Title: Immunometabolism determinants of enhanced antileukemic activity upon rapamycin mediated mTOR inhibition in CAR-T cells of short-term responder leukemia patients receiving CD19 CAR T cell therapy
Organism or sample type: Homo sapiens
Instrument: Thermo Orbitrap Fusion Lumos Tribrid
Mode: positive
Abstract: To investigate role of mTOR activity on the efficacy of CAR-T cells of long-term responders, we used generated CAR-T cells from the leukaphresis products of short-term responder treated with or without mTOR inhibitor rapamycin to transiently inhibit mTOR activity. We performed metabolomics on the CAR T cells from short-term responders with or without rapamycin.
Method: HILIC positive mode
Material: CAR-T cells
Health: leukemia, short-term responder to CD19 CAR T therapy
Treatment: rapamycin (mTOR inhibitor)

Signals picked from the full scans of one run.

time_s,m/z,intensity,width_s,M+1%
721,229.118,1.2e5,15,-
721,379.986,1.2e5,5,-
722,83.060,1.3e6,3,-
722,124.087,5.0e5,5,-
722,130.159,3.8e5,12,13
722,414.063,3.0e5,5,-
722,155.043,2.1e5,7,-
722,92.037,1.6e5,53,-
723,146.980,1.3e6,8,-
723,198.053,7.2e5,5,6
723,195.003,5.7e5,4,-
723,453.101,3.9e5,4,14
723,431.119,3.2e5,4,-
723,475.083,3.1e5,4,-
723,497.065,2.1e5,4,-
723,386.064,1.9e5,5,-
723,314.031,1.7e5,5,-
723,392.081,1.4e5,4,-
723,102.128,6.6e5,3,-
724,124.087,4.5e5,4,-
724,81.045,4.1e5,3,-
724,122.081,3.6e5,13,-
725,104.992,1.3e6,5,-
725,146.980,1.2e6,4,-
725,176.103,3.5e5,5,7
725,198.085,2.8e5,5,-
725,159.076,2.1e5,6,-
726,83.060,1.2e6,4,-
726,102.128,6.6e5,2,-
727,486.168,3.0e5,6,24
727,508.150,1.8e5,5,20
728,236.998,6.9e5,20,-
728,81.045,4.5e5,4,-
728,164.930,2.1e5,9,-
729,280.954,2.7e5,26,-
729,214.969,2.0e5,5,-
729,258.980,1.4e5,8,-
729,199.999,1.2e5,55,-
729,241.023,1.2e5,19,-
729,83.060,1.2e6,4,-
